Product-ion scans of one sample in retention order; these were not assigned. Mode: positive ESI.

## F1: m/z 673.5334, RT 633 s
> (75.027, 1000)
> (117.073, 392)
> (93.037, 271)
> (304.229, 243)
> (286.218, 169)
> (328.265, 116)

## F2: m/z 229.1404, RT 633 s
> (229.141, 1000)
> (95.086, 106)
> (164.984, 79)
> (109.101, 66)
> (90.026, 55)
> (150.163, 43)

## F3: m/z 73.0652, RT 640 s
> (73.065, 1000)
> (64.576, 193)
> (51.496, 193)

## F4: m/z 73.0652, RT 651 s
> (73.065, 1000)
> (71.169, 221)
> (50.580, 151)

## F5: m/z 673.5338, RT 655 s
> (75.026, 1000)
> (117.073, 380)
> (93.037, 246)
> (304.229, 234)
> (286.219, 147)
> (328.266, 90)

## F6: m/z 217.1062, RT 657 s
> (217.105, 1000)
> (173.081, 516)
> (155.070, 464)
> (111.044, 220)
> (69.070, 210)
> (111.117, 131)
> (83.050, 61)
> (101.060, 50)
> (89.060, 42)
> (153.937, 38)
> (147.116, 33)
> (109.102, 29)

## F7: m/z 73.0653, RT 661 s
> (73.065, 1000)
> (59.992, 363)
> (50.733, 280)

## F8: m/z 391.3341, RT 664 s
> (149.023, 1000)
> (75.027, 264)
> (304.229, 179)
> (117.073, 107)
> (93.037, 75)
> (135.069, 41)
> (148.822, 40)

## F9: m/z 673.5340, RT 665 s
> (75.027, 1000)
> (117.073, 417)
> (93.037, 297)
> (304.229, 260)
> (286.218, 138)
> (328.264, 125)

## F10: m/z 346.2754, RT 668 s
> (75.026, 1000)
> (286.218, 535)
> (304.229, 471)
> (93.037, 236)
> (117.073, 215)
> (287.220, 74)
> (305.232, 73)
> (242.229, 41)

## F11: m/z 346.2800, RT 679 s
> (75.027, 1000)
> (304.229, 808)
> (286.219, 489)
> (117.073, 305)
> (93.037, 292)
> (305.232, 113)
> (287.221, 87)
> (230.211, 53)

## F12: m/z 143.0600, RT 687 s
> (143.063, 1000)
> (69.045, 604)
> (75.026, 256)
> (125.023, 107)
> (97.102, 68)

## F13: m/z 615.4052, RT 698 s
> (335.166, 1000)
> (187.111, 125)
> (315.194, 101)
> (336.170, 79)
> (173.131, 74)
> (479.087, 72)
> (499.194, 65)
> (178.052, 62)
> (303.027, 62)
> (373.765, 61)
> (219.863, 59)
> (215.791, 55)
> (140.920, 51)

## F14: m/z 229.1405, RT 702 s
> (229.140, 1000)
> (95.086, 116)
> (175.147, 114)
> (109.101, 77)
> (88.007, 63)
> (63.939, 62)

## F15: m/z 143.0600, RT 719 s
> (143.063, 1000)
> (69.045, 559)
> (75.026, 91)
> (140.247, 59)
> (129.428, 59)
> (122.770, 52)
> (60.263, 49)
> (89.436, 48)
> (64.532, 47)
> (65.833, 47)

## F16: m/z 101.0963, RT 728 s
> (59.061, 1000)
> (58.066, 852)
> (59.073, 279)

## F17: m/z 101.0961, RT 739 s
> (59.061, 1000)
> (58.066, 467)
> (60.263, 325)
> (75.131, 225)
> (50.638, 216)
> (61.080, 203)
> (70.349, 177)
> (50.807, 166)

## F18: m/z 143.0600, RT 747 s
> (143.063, 1000)
> (69.045, 383)
> (75.026, 200)
> (113.936, 50)
> (93.037, 46)

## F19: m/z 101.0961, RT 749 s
> (59.061, 1000)
> (58.066, 609)
> (59.073, 462)
> (90.025, 427)
> (89.873, 339)

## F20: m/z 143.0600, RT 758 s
> (143.063, 1000)
> (69.045, 435)
> (75.027, 174)
> (93.037, 75)
> (115.068, 34)

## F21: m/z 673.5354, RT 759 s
> (75.027, 1000)
> (117.073, 511)
> (93.037, 307)
> (304.229, 293)
> (544.180, 78)
> (480.812, 67)
> (223.955, 65)
> (329.295, 64)
> (402.673, 61)
> (397.069, 59)
> (50.910, 47)

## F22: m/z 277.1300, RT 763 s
> (157.049, 1000)
> (129.018, 174)
> (115.039, 102)
> (133.050, 76)
> (253.803, 52)
> (72.921, 48)
> (113.934, 47)
> (260.967, 45)
> (137.122, 45)

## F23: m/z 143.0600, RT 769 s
> (143.063, 1000)
> (69.045, 482)
> (75.026, 189)
> (93.037, 61)
> (64.051, 45)

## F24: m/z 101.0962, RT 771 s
> (59.061, 1000)
> (58.066, 496)
> (59.073, 187)
> (60.264, 174)
> (53.776, 170)
> (55.389, 154)

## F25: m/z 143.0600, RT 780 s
> (143.063, 1000)
> (69.045, 379)
> (75.026, 182)
> (93.037, 98)
> (93.066, 39)

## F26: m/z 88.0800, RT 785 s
> (70.066, 1000)
> (68.078, 311)

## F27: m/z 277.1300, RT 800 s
> (157.049, 1000)
> (129.018, 263)
> (115.039, 118)
> (148.814, 77)
> (150.025, 67)
> (72.919, 58)
> (101.095, 54)
> (151.847, 51)
> (121.967, 50)
> (65.974, 48)

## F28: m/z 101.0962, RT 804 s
> (59.061, 1000)
> (58.066, 340)
> (88.527, 84)
> (53.040, 67)
> (62.652, 63)

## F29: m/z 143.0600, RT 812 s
> (143.063, 1000)
> (69.045, 520)
> (75.027, 254)
> (93.037, 50)
> (74.005, 44)

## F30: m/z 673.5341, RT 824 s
> (75.027, 1000)
> (117.073, 411)
> (304.230, 242)
> (93.037, 235)
> (286.220, 158)
> (328.267, 59)
> (463.496, 42)

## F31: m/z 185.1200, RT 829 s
> (143.063, 1000)
> (167.099, 630)
> (75.027, 364)
> (69.045, 258)
> (93.037, 68)
> (144.062, 46)
> (173.883, 40)

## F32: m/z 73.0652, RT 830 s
> (73.065, 1000)
> (60.262, 163)
> (56.043, 153)

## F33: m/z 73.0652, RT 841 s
> (73.065, 1000)
> (69.823, 208)
> (69.951, 189)
> (51.500, 164)

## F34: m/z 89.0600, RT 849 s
> (72.045, 1000)
> (72.081, 250)
> (89.060, 92)
> (63.958, 49)

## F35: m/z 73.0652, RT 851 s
> (73.065, 1000)
> (64.248, 154)

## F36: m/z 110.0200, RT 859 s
> (87.004, 1000)
> (88.004, 258)
> (72.938, 215)
> (97.010, 160)
> (96.009, 150)
> (90.948, 63)
> (77.999, 63)

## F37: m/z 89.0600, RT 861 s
> (72.045, 1000)
> (72.081, 262)
> (61.029, 68)
> (89.060, 46)

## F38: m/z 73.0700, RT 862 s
> (55.607, 1000)
> (54.305, 914)
> (50.639, 912)

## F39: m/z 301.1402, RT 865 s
> (236.877, 1000)
> (254.887, 560)
> (218.867, 415)
> (208.882, 394)
> (206.888, 344)
> (224.898, 199)
> (301.142, 191)
> (226.893, 185)
> (237.908, 183)
> (219.897, 67)
> (113.964, 66)
> (253.879, 55)
> (190.872, 52)
> (235.870, 48)
> (237.885, 41)

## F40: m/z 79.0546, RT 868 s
> (63.998, 1000)
> (61.011, 137)
> (56.248, 95)
> (58.027, 82)

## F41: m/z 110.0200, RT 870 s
> (87.004, 1000)
> (72.938, 194)
> (96.009, 121)
> (77.999, 85)
> (90.948, 64)
> (88.004, 55)

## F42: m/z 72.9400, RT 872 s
> (59.092, 1000)

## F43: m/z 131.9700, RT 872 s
> (72.938, 1000)
> (113.964, 699)
> (115.964, 231)
> (88.005, 206)
> (90.948, 191)
> (97.010, 127)
> (117.959, 93)
> (89.002, 91)
> (131.974, 75)
> (98.007, 60)

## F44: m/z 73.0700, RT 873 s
> (60.267, 1000)
> (59.834, 985)

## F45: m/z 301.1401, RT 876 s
> (236.877, 1000)
> (208.883, 339)
> (254.889, 289)
> (206.888, 286)
> (218.867, 274)
> (301.140, 263)
> (226.893, 166)
> (237.908, 149)
> (149.023, 138)
> (113.964, 123)
> (141.958, 110)
> (177.054, 107)
> (224.899, 99)
> (190.872, 57)
> (114.091, 56)
> (219.899, 55)
> (237.877, 52)
> (205.086, 48)

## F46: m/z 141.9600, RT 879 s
> (113.964, 1000)
> (118.967, 153)
> (72.938, 143)
> (102.013, 141)
> (56.943, 126)
> (100.957, 115)
> (95.086, 100)
> (120.023, 90)
> (127.834, 67)
> (79.925, 65)
> (72.919, 65)
> (72.925, 55)

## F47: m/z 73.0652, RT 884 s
> (73.065, 1000)
> (55.055, 112)
> (56.050, 83)
> (60.264, 59)
> (69.613, 54)
> (55.401, 51)
> (67.262, 47)
> (56.217, 45)
> (54.228, 43)
> (52.897, 42)
> (60.705, 42)
> (51.496, 40)
> (53.212, 40)
> (50.639, 38)

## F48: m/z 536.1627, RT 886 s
> (299.060, 1000)
> (281.051, 414)
> (149.045, 340)
> (73.047, 128)
> (167.056, 127)
> (344.975, 113)
> (291.683, 97)
> (300.059, 91)
> (498.587, 76)
> (239.095, 75)
> (498.506, 73)
> (443.783, 73)
> (72.920, 71)
> (90.025, 63)
> (58.042, 49)

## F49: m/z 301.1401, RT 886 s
> (236.877, 1000)
> (254.888, 486)
> (208.883, 391)
> (206.887, 342)
> (301.141, 306)
> (218.868, 272)
> (226.893, 210)
> (224.897, 103)
> (255.886, 74)
> (99.055, 49)

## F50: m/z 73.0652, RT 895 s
> (73.065, 1000)
> (56.050, 201)
> (57.034, 131)
> (55.055, 81)
> (63.009, 79)
> (68.145, 76)
> (56.472, 61)

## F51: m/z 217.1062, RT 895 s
> (155.070, 1000)
> (217.105, 939)
> (173.080, 872)
> (69.070, 750)
> (111.117, 588)
> (111.044, 515)
> (176.984, 257)
> (83.049, 177)
> (132.994, 152)
> (89.060, 150)
> (130.979, 130)
> (101.060, 128)
> (128.950, 101)
> (148.989, 97)
> (157.965, 95)
> (158.973, 92)
> (55.055, 79)
> (129.054, 71)

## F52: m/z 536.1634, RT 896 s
> (299.061, 1000)
> (149.045, 501)
> (281.051, 501)
> (344.974, 321)
> (167.056, 247)
> (73.047, 207)
> (300.062, 98)
> (148.815, 69)
> (291.684, 68)
> (448.423, 64)
> (239.095, 61)
> (220.956, 59)
> (209.227, 56)
> (91.058, 53)
> (183.943, 50)
> (78.090, 43)

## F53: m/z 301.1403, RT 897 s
> (236.877, 1000)
> (218.868, 458)
> (208.883, 439)
> (254.887, 427)
> (301.140, 357)
> (206.889, 263)
> (237.908, 122)
> (219.899, 85)
> (226.893, 78)
> (148.819, 67)
> (172.208, 67)
> (225.794, 58)
> (230.124, 57)
> (90.026, 56)
> (140.871, 55)
> (173.130, 54)
> (67.004, 46)

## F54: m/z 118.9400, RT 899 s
> (91.055, 1000)
> (72.938, 81)

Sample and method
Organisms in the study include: Bacteria, Fungi
MS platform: Q Exactive Plus
Preparation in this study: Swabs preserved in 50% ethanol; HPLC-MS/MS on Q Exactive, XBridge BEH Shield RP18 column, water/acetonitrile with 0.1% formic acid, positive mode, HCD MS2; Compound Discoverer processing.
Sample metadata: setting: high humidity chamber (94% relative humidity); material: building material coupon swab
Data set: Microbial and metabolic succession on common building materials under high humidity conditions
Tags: metabolomics, built environment
